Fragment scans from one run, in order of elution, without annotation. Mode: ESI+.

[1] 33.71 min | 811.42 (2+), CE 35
736.75 999
680.19 585
737.49 350
666.47 205
1165.52 204
788.24 193
680.92 143
793.93 136
1164.56 103
722.72 90
788.99 87
1222.55 84
723.55 80
1166.59 78
1066.39 60
1065.48 55
728.54 54
995.39 47
793.20 46
1221.68 42
1223.53 39
665.77 39
801.91 38
727.69 37
456.20 32
1067.43 31
308.18 24
994.41 21

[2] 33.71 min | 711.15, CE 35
359.13 999
344.10 134
353.11 97
260.14 34

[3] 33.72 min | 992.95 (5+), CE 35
1048.36 999
1376.94 946
944.70 923
1104.90 922
949.18 558
1107.38 541
700.75 528
764.69 528
1235.97 468
1105.73 361
1114.29 356
1187.75 346
1065.02 333
877.68 321
1274.76 298
1207.76 293
1273.79 274
849.93 269
1236.85 261
905.82 236
699.07 224
934.60 222
913.08 202
949.91 199
1145.18 194
821.61 188
935.43 180
836.52 180

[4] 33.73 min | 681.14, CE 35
329.07 999
314.05 163
353.07 40
260.17 31

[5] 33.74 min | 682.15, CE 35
329.14 999
330.12 922
314.08 177
315.08 155
352.92 42
260.14 41
354.05 38
261.20 26

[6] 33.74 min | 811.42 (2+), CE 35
736.74 999
680.19 393
737.45 275
722.99 190
788.34 176
1165.55 173
680.93 144
666.25 116
793.66 109
788.98 81
1164.44 71
1222.52 66
728.00 64
1065.61 57
1066.52 53
1166.57 41
995.46 40
1223.52 39
1221.50 33
666.96 30
994.37 28
1067.61 26
801.85 23
308.16 23
794.47 21
456.15 21
439.17 20

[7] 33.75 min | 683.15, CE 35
330.13 999
329.07 947
331.20 816
315.07 200
314.07 184
316.11 168
355.01 57
260.12 44
353.01 43
261.10 36
354.04 31

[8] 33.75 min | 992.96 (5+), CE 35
1104.72 999
1048.44 770
934.47 629
820.88 625
1107.60 618
944.55 568
700.40 554
1273.69 533
1064.97 524
764.66 457
949.16 447
892.72 421
1236.02 382
1377.17 349
1187.88 346
701.13 313
849.77 289
1376.30 281
878.22 264
1115.40 238
836.66 206
1416.32 183
1036.73 183
1189.38 167
1056.08 163
1013.38 145
1145.28 140
756.60 139

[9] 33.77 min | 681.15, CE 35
329.11 999
314.15 189
353.07 40
260.12 28

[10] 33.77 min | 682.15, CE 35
330.07 999
329.07 938
314.09 179
315.19 151
352.98 36
261.20 36
260.15 34
354.06 33

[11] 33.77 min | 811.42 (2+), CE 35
736.72 999
680.37 719
737.46 337
788.48 199
1165.49 192
722.87 171
666.13 127
793.87 117
1222.60 103
1164.48 92
1066.39 82
1166.55 69
1221.60 59
995.40 56
1065.43 55
666.85 47
793.05 34
681.33 33
728.55 32
1223.57 30
727.69 27
994.31 25
308.20 24
802.06 22
1137.24 21
538.18 21

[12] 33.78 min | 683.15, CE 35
330.16 999
329.11 972
331.13 858
314.16 192
315.05 133
316.16 132
260.04 61
355.12 45
354.04 41
353.07 30
261.04 26
313.27 21

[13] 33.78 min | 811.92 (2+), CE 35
737.47 999
680.68 612
736.79 551
788.80 283
1166.54 178
681.43 173
794.11 165
723.31 154
679.94 149
1165.59 135
666.83 122
789.43 95
1223.56 87
1067.33 84
1066.37 84
1164.61 76
728.63 75
666.22 73
1222.53 59
1167.58 50
722.50 49
308.12 45
738.35 44
667.57 43
1065.49 41
723.93 37
802.96 34
996.50 30

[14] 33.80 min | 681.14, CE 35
329.07 999
314.10 163
353.00 37
260.12 35
313.23 21

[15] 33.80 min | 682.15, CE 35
330.09 999
329.12 861
314.07 165
315.15 140
352.97 37
354.01 36
260.17 31
261.06 25

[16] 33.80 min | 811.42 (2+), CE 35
736.72 999
680.22 566
737.44 314
788.44 248
1165.56 187
680.99 161
723.05 160
666.27 149
793.53 125
1164.49 100
1066.46 77
1222.60 65
1221.74 64
1166.54 54
1065.43 44
666.88 44
995.43 39
802.12 36
727.80 35
1359.46 28
722.37 27
308.24 26
994.44 25
794.35 22
1223.57 22
728.48 21

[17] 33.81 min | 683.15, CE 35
331.07 999
329.10 841
330.12 830
315.11 188
314.05 163
316.05 98
261.14 50
353.07 47
260.09 33
355.15 30
353.99 27

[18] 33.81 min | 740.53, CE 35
599.42 999

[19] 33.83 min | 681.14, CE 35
329.09 999
314.06 177
353.06 37
260.09 37
313.26 26

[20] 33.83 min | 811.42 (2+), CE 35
736.91 999
680.16 414
666.35 168
1165.53 158
680.96 156
788.28 133
722.79 109
788.91 84
737.88 78
1222.49 73
793.90 72
1164.49 64
1065.46 62
728.08 59
1066.41 55
1166.54 50
723.57 45
1221.62 38
995.42 35
793.14 33
308.12 32
1223.52 25
994.30 24
538.25 22

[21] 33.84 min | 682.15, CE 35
330.08 999
329.06 950
314.06 200
315.08 149
352.99 41
313.23 29
260.15 28
354.13 25
261.17 25

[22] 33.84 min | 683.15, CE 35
331.05 999
329.09 955
330.09 867
315.15 214
316.17 178
314.07 177
355.06 65
261.04 39
353.17 37
354.23 35
260.13 31
261.94 28
273.07 26
287.31 22
521.20 21

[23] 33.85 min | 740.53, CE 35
599.47 999

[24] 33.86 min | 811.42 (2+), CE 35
736.88 999
680.35 506
788.56 242
1165.47 166
666.15 111
722.74 106
1222.51 67
1166.52 66
1066.53 61
793.37 59
1164.61 58
794.09 51
1223.56 38
727.86 38
666.93 38
681.44 37
995.48 36
994.56 34
723.41 34
737.85 30
801.97 29
1067.46 27
1065.51 25
308.18 21

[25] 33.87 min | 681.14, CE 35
329.15 999
314.14 159
353.10 41
260.17 37

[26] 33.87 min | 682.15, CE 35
330.12 999
329.12 913
314.06 183
315.10 172
260.16 50
353.01 38
354.01 37
261.10 24

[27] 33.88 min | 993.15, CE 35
764.69 999
949.39 858
821.13 660
701.15 579
944.78 524
849.80 499
935.08 481
699.83 479
755.73 430
893.00 407
950.18 389
756.53 384
902.91 346
911.78 305
918.19 292
700.51 236
961.19 229
906.17 225
934.41 222
874.77 215
737.37 214
893.84 207
821.84 173
851.58 158
836.23 151
829.99 150
777.60 140
935.92 128

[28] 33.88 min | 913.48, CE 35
769.62 999
628.71 901
286.27 830
895.65 678
855.04 527
885.77 298
314.15 233
655.48 221
732.93 221
514.43 170
763.00 169
714.50 169

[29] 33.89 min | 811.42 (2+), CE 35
736.72 999
680.46 522
737.36 322
788.40 196
666.40 162
1165.57 155
722.81 130
793.56 99
679.81 79
1066.45 78
1222.48 76
723.46 59
1164.59 56
738.00 53
727.73 52
1223.69 39
728.56 38
1067.61 38
1221.49 36
681.43 33
1166.62 31
995.45 31
994.58 27
1065.36 25
801.96 21
555.37 21
1137.50 20
667.39 20

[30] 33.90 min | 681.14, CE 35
329.10 999
314.05 157
353.06 41
260.16 31

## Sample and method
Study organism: Spinacia oleracea
MS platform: LTQ-FT (Thermo Fisher Scientific)
Sample: tissue: leaf; cultivar: Kanaji; organism: Spinacia oleracea
Title: Comparison of leaf metabolites among spinach varieties
